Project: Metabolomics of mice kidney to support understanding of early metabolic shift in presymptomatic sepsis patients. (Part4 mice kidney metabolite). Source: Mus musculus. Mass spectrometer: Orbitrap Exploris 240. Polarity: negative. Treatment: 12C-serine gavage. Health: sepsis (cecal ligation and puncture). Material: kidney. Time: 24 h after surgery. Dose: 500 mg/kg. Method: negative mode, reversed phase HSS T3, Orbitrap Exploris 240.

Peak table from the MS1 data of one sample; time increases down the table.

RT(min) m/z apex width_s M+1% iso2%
8.19 602.792 7.2e4 47 - -
8.21 688.752 5.5e4 49 - -
8.22 242.082 6.4e4 3 - -
8.22 465.787 6.2e4 18 - -
8.23 194.082 3.3e5 3 - -
8.23 188.933 8.1e4 84 - -
8.25 618.763 1.2e5 80 - -
8.25 223.901 1.0e5 4 - -
8.25 197.890 6.2e4 68 - -
8.25 676.796 5.6e4 30 - -
8.26 443.831 1.1e5 75 - -
8.26 792.689 9.0e4 69 - -
8.26 494.790 7.7e4 46 - -
8.26 511.793 7.1e4 34 - -
8.26 462.805 6.7e4 18 - -
8.28 470.979 1.8e5 3 - -
8.28 456.006 1.4e5 3 - -
8.28 525.988 1.0e5 3 - -
8.28 437.944 8.0e4 3 - -
8.28 589.761 6.0e4 32 - -
8.29 202.929 4.9e4 70 - -
8.30 556.764 5.3e4 66 - -
8.31 242.944 1.9e5 74 - -
8.31 446.906 6.2e4 48 - -
8.32 248.904 2.8e5 60 - -
8.32 223.901 1.0e5 20 - -
8.32 219.951 1.0e5 9 - -
8.33 205.840 3.4e5 57 - -
8.33 219.863 1.6e5 50 - -
8.33 303.913 1.5e5 58 - -
8.33 378.918 1.2e5 68 - -
8.33 219.845 5.9e4 58 - -
8.34 216.864 1.1e5 41 - -
8.34 310.931 1.1e5 77 - -
8.34 237.873 8.3e4 38 - -
8.36 183.848 1.3e5 49 - -
8.36 608.809 9.6e4 77 - -
8.36 592.836 7.9e4 51 - -
8.36 281.902 7.2e4 58 - -
8.36 556.816 5.3e4 62 - -
8.36 207.976 5.1e4 52 - -
8.37 326.903 3.2e5 90 - -
8.37 524.849 1.1e5 21 - -
8.37 226.900 8.2e4 51 - -
8.37 173.909 5.5e4 46 - -
8.38 180.973 3.5e5 108 - -
8.38 131.952 9.5e4 61 - -
8.38 384.861 6.7e4 37 - -
8.38 190.934 5.5e4 62 - -
8.38 199.900 5.0e4 35 - -
8.38 670.779 4.9e4 51 - -
8.40 91.912 1.3e5 56 - -
8.40 159.916 6.3e4 73 - -
8.40 93.909 5.4e4 44 - -
8.41 343.260 3.1e5 3 - -
8.41 146.931 6.7e4 55 - -
8.42 456.861 1.2e5 64 - -
8.42 340.854 9.6e4 78 - -
8.42 536.805 5.2e4 60 - -
8.43 328.213 1.6e5 3 - -
8.43 286.051 1.2e5 3 - -
8.43 103.920 5.3e4 62 - -
8.44 200.859 3.3e5 10 - -
8.44 157.900 3.3e5 58 15 -
8.44 186.904 2.4e5 62 - -
8.44 212.911 2.3e5 53 - -
8.44 183.856 1.9e5 53 - -
8.44 241.914 1.7e5 58 - -
8.44 312.836 1.4e5 7 - -
8.44 238.937 1.3e5 58 - -
8.44 184.856 1.0e5 52 - -
8.44 259.872 9.6e4 37 - -
8.44 199.851 8.5e4 18 - -
8.44 225.798 8.4e4 29 - -
8.44 201.859 6.6e4 9 - -
8.44 219.833 5.9e4 15 - -
8.44 205.883 5.5e4 45 - -
8.44 115.903 5.2e4 35 - -
8.44 116.921 5.2e4 17 - -
8.44 276.874 5.1e4 58 - -
8.45 420.841 1.6e5 67 - -
8.45 476.776 1.2e5 90 - -
8.45 525.808 8.7e4 32 - -
8.45 176.909 7.6e4 31 - -
8.46 474.834 1.2e5 82 - -
8.46 293.885 1.2e5 56 - -
8.46 299.234 7.4e4 3 - -
8.46 245.887 6.7e4 21 - -
8.46 106.944 5.8e4 50 - -
8.48 239.067 3.8e5 3 - -
8.48 484.789 7.6e4 52 - -
8.49 161.850 1.6e5 49 - -
8.49 163.847 1.6e5 55 - -
8.49 159.897 1.5e5 57 - -
8.49 226.966 8.2e4 70 - -
8.49 620.764 7.7e4 71 - -
8.49 86.947 6.8e4 72 - -
8.49 176.875 6.4e4 15 - -
8.50 203.886 2.8e5 60 - -
8.50 333.135 2.0e5 3 - -
8.50 150.877 1.6e5 56 - -
8.50 350.125 1.3e5 3 - -
8.50 401.123 7.4e4 3 - -
8.50 175.961 6.7e4 6 - -
8.51 129.867 1.7e5 58 - -
8.51 122.894 1.0e5 55 - -
8.51 247.902 8.6e4 47 - -
8.52 210.884 5.2e4 22 - -
8.53 114.918 1.1e5 57 - -
8.53 182.897 9.4e4 71 - -
8.53 482.790 7.8e4 66 - -
8.53 439.888 7.4e4 69 - -
8.53 406.862 5.3e4 34 - -
8.54 228.846 2.2e5 45 - -
8.54 214.867 1.7e5 57 - -
8.54 203.906 1.4e5 66 - -
8.54 213.873 9.0e4 57 - -
8.54 185.845 8.4e4 50 - -
8.54 191.860 8.3e4 45 - -
8.54 433.128 5.6e4 9 - -
8.54 382.131 5.6e4 4 - -
8.54 174.908 5.6e4 42 - -
8.55 279.905 2.3e5 57 - -
8.55 365.140 1.5e5 7 - -
8.55 233.861 9.0e4 58 - -
8.55 294.953 6.2e4 73 - -
8.55 358.841 5.4e4 71 - -
8.55 295.882 5.0e4 41 - -
8.56 656.715 8.3e4 51 - -
8.56 440.887 6.2e4 71 - -
8.56 686.752 6.1e4 18 - -
8.56 153.900 5.7e4 61 - -
8.56 209.919 5.4e4 11 - -
8.59 229.874 7.8e4 64 - -
8.59 511.828 4.9e4 16 - -
8.60 207.837 3.5e5 51 - -
8.60 123.902 1.9e5 62 - -
8.60 243.890 1.6e5 64 - -
8.60 388.874 1.1e5 76 - -
8.60 514.893 6.7e4 66 - -
8.60 165.933 5.5e4 47 - -
8.60 256.868 5.3e4 39 - -
8.61 213.915 3.9e5 60 - -
8.61 230.843 1.4e5 44 - -
8.61 283.856 6.4e4 42 - -
8.61 406.846 6.1e4 69 - -
8.61 235.858 6.0e4 50 - -
8.61 233.155 5.1e4 3 - -
8.62 593.795 5.7e4 58 - -
8.62 498.785 5.3e4 16 - -
8.63 223.901 1.0e5 7 - -
8.63 228.908 8.4e4 26 - -
8.63 349.836 8.2e4 19 - -
8.63 453.787 5.5e4 21 - -
8.64 238.875 3.4e5 59 - -
8.64 240.872 1.4e5 55 - -
8.64 466.817 5.6e4 62 - -
8.64 724.703 5.2e4 46 - -
8.64 285.853 4.9e4 45 - -
8.65 226.892 1.8e5 58 - -
8.65 209.923 7.3e4 53 - -
8.65 275.906 5.7e4 13 - -
8.66 143.935 1.6e5 66 - -
8.66 497.849 5.0e4 57 - -
8.67 209.834 1.3e5 55 - -
8.69 313.239 2.3e5 3 - -
8.69 123.878 1.2e5 49 - -
8.69 448.132 9.6e4 3 - -
8.69 269.877 7.6e4 38 - -
8.69 458.161 7.2e4 3 - -
8.69 131.935 5.5e4 21 - -
8.69 237.931 5.2e4 62 - -
8.71 289.934 2.5e5 60 - -
8.71 169.925 2.3e5 60 - -
8.71 307.856 2.0e5 72 - -
8.71 534.805 9.1e4 61 - -
8.71 180.906 8.4e4 58 - -
8.71 193.857 7.5e4 43 - -
8.71 375.843 6.8e4 20 - -
8.72 192.993 2.8e5 61 - -
8.72 252.916 2.0e5 60 - -
8.72 133.907 1.5e5 39 - -
8.72 223.901 1.1e5 3 - -
8.72 242.887 9.0e4 51 - -
8.72 165.844 6.6e4 9 - -
8.72 120.908 6.0e4 57 - -
8.72 222.901 5.4e4 23 - -
8.73 371.901 1.0e5 72 - -
8.73 302.912 6.4e4 52 - -
8.73 170.910 5.1e4 55 - -
8.74 158.908 2.0e5 60 - -
8.74 88.933 6.8e4 26 - -
8.74 227.796 5.3e4 41 - -
8.75 233.930 1.9e5 66 - -
8.75 523.774 5.3e4 64 44 -
8.76 119.908 4.2e5 3 - -
8.76 229.862 5.8e4 15 - -
8.77 115.921 3.5e5 82 - -
8.77 197.924 6.7e4 49 - -
8.77 413.194 5.7e4 4 - -
8.78 388.155 2.0e5 3 - -
8.78 157.931 1.0e5 9 - -
8.78 355.158 6.9e4 9 - -
8.79 547.204 3.7e5 6 - -
8.79 255.929 1.7e5 7 - -
8.79 715.199 9.9e4 5 - -
8.79 683.255 8.2e4 5 - -
8.79 611.156 7.3e4 5 - -
8.79 84.991 4.9e4 16 - -
8.80 559.237 4.1e5 4 28 29
8.80 657.161 2.9e5 4 28 -
8.80 559.176 2.8e5 5 44 -
8.80 132.868 2.4e5 7 - -
8.80 565.238 2.1e5 5 55 -
8.80 110.976 1.8e5 4 - -
8.80 469.264 1.5e5 5 42 -
8.80 620.222 1.3e5 5 44 -
8.80 737.497 1.3e5 3 - -
8.80 390.906 1.3e5 6 - -
8.80 495.267 1.2e5 4 - -
8.80 822.611 1.1e5 3 - -
8.80 203.087 1.1e5 6 - -
8.80 935.510 1.0e5 3 71 -
8.80 229.937 9.1e4 8 - -
8.80 509.235 9.0e4 3 - -
8.80 669.162 8.9e4 4 - -
8.80 217.952 7.2e4 7 - -
8.80 755.180 7.1e4 5 - -
8.80 687.194 7.1e4 4 - -
8.80 557.199 6.8e4 4 - -
8.80 556.203 6.7e4 4 - -
8.80 538.237 6.5e4 3 - -
8.80 551.197 6.4e4 3 - -
8.80 136.863 6.2e4 10 - -
8.80 203.074 6.1e4 6 - -
8.80 532.201 5.9e4 3 - -
8.80 160.977 5.8e4 11 - -
8.80 760.190 5.5e4 3 - -
8.82 410.299 3.9e5 3 - -
8.82 923.543 3.7e5 3 53 40
8.82 859.595 3.7e5 3 - -
8.82 494.228 3.6e5 3 25 -
8.82 541.263 3.3e5 5 29 -
8.82 102.949 3.2e5 212 - -
8.82 693.210 2.7e5 5 31 33
8.82 421.226 2.7e5 4 17 -
8.82 913.586 2.5e5 3 48 -
8.82 496.284 2.3e5 3 - -
8.82 456.304 2.3e5 3 - -
8.82 553.211 2.1e5 3 - -
8.82 609.251 1.9e5 5 - -
8.82 403.953 1.9e5 6 18 -
8.82 523.289 1.8e5 3 - -
8.82 134.865 1.8e5 6 - -
8.82 598.239 1.8e5 3 - -
8.82 530.204 1.7e5 4 - -
8.82 572.147 1.4e5 4 34 107
8.82 188.942 1.4e5 10 - -
8.82 265.148 1.3e5 5 - -
8.82 501.202 1.1e5 3 - -
8.82 531.208 1.1e5 3 - -
8.82 703.166 1.0e5 4 46 83
8.82 146.966 9.2e4 12 - -
8.82 131.944 9.1e4 6 - -
8.82 313.165 9.0e4 5 - -
8.82 128.950 7.7e4 4 - -
8.82 633.226 7.3e4 5 - -
8.82 737.148 6.4e4 3 - -
8.82 248.922 5.9e4 14 - -
8.82 141.936 5.8e4 13 - -
8.82 627.150 5.5e4 4 - -
8.82 695.139 5.5e4 5 - -
8.82 417.847 5.3e4 5 - -
8.82 102.827 5.2e4 3 - -
8.83 579.218 2.7e5 5 38 -
8.83 118.993 2.2e5 6 - -
8.83 624.215 2.0e5 5 - -
8.83 527.275 1.7e5 5 - -
8.83 725.149 1.4e5 5 100 -
8.83 455.188 1.2e5 4 - -
8.83 692.203 1.2e5 5 - -
8.83 615.194 8.8e4 3 - -
8.83 945.523 7.8e4 3 - -
8.83 793.136 7.5e4 5 - -
8.83 186.114 6.3e4 9 - -
8.83 573.218 6.2e4 5 - -
8.83 726.150 5.6e4 4 - -
8.83 442.166 5.1e4 5 - -
8.84 548.195 3.0e5 6 43 -
8.84 615.268 2.3e5 5 32 -
8.84 569.206 2.0e5 6 36 -
8.84 445.149 1.5e5 3 - -
8.84 394.152 1.5e5 3 - -
8.84 377.162 1.3e5 3 - -
8.84 647.206 1.2e5 5 - -
8.84 677.238 1.2e5 5 - -
8.84 659.161 1.1e5 5 - -
8.84 761.198 1.0e5 5 - -
8.84 544.204 8.3e4 5 - -
8.84 614.187 6.1e4 5 - -
8.84 175.942 6.1e4 7 - -
8.85 393.250 1.0e5 3 - -
8.85 300.920 9.7e4 8 - -
8.85 159.869 5.6e4 16 - -
8.85 133.904 5.1e4 45 - -
8.86 446.161 1.6e5 3 - -
8.86 436.132 1.3e5 3 - -
8.86 300.067 9.0e4 3 - -
8.86 472.109 8.2e4 3 - -
8.92 530.867 5.9e4 34 - -
8.94 544.998 1.3e5 3 - -
8.94 525.087 8.3e4 6 - -
8.94 600.007 7.9e4 3 - -
8.95 379.156 2.9e5 7 23 -
8.95 447.144 1.2e5 7 - -
8.95 530.025 8.1e4 3 - -
8.95 513.959 5.3e4 3 - -
8.96 396.146 1.0e5 5 - -
8.96 457.099 9.4e4 5 - -
8.96 661.062 5.8e4 7 - -
8.97 515.131 6.0e4 8 - -
8.98 223.901 1.2e5 14 - -
9.00 222.901 5.4e4 22 - -
9.02 312.836 1.4e5 6 - -
9.02 201.859 8.8e4 3 - -
9.02 230.869 7.3e4 4 - -
9.02 215.934 6.2e4 24 - -
9.02 219.833 5.3e4 14 - -
9.02 285.853 5.0e4 19 - -
9.06 408.101 1.9e5 3 - -
9.06 398.072 1.7e5 3 - -
9.06 418.130 1.4e5 3 - -
9.06 394.253 8.6e4 5 - -
9.06 421.078 8.3e4 3 - -
9.06 421.188 6.9e4 3 - -
9.06 410.098 5.9e4 3 - -
9.06 219.846 5.7e4 13 - -
9.07 400.069 8.1e4 3 - -
9.08 482.137 1.0e5 5 - -
9.08 444.166 5.1e4 4 - -
9.09 495.115 2.5e5 5 21 34
9.09 459.138 1.8e5 5 33 -
9.09 514.148 1.4e5 5 27 -
9.09 476.103 6.3e4 3 - -
9.09 455.188 6.2e4 4 - -
9.09 434.137 5.6e4 5 - -
9.09 463.151 5.5e4 3 - -
9.09 510.083 5.2e4 4 - -
9.09 383.220 5.2e4 4 - -
9.10 550.125 8.1e4 5 - -
9.14 443.332 2.6e5 4 30 -
9.14 542.249 1.3e5 4 - -
9.14 532.220 1.1e5 4 - -
9.14 522.192 5.4e4 3 - -
9.17 489.214 1.6e5 4 25 -
9.17 219.951 1.2e5 43 - -
9.17 557.201 9.5e4 4 - -
9.17 506.205 9.3e4 3 - -
9.18 567.157 5.7e4 3 - -
9.19 176.875 8.1e4 10 - -
9.19 297.925 5.5e4 64 - -
9.19 116.921 5.3e4 22 - -
9.19 271.228 5.1e4 5 - -
9.25 367.906 1.1e5 58 - -
9.25 520.161 7.7e4 5 - -
9.26 408.101 3.4e5 4 19 31
9.26 421.079 1.6e5 4 - -
9.26 430.130 1.1e5 2 - -
9.26 436.046 7.4e4 3 - -
9.26 510.133 7.1e4 5 - -
9.26 431.107 7.0e4 3 - -
9.28 373.204 1.2e5 4 - -
9.28 418.130 1.1e5 4 - -
9.28 709.991 8.9e4 4 - -
9.28 434.049 7.2e4 4 - -
9.28 480.103 6.8e4 4 - -
9.28 402.066 6.1e4 4 - -
9.28 423.075 5.8e4 3 - -
9.28 187.861 5.6e4 31 - -
9.29 411.881 5.1e4 34 - -
9.31 250.145 7.1e4 3 - -
9.33 115.921 2.7e5 4 - -
9.33 371.291 6.2e4 3 - -
9.34 485.279 3.3e5 4 30 -
9.34 223.901 1.0e5 19 - -
9.34 215.934 5.0e4 5 - -
9.36 473.836 5.7e4 25 - -
9.37 470.838 5.3e4 251 - -
9.41 133.907 1.7e5 68 - -
9.41 492.195 9.2e4 10 - -
9.41 361.166 6.6e4 3 - -
9.41 285.853 5.0e4 146 - -
9.42 529.305 2.3e5 3 38 -
9.42 544.268 1.7e5 4 39 -
9.42 471.115 1.0e5 7 - -
9.42 149.887 9.3e4 13 - -
9.42 675.078 5.6e4 7 - -
9.43 393.172 3.2e5 7 20 -
9.43 461.159 1.3e5 7 - -
9.43 539.102 8.1e4 7 - -
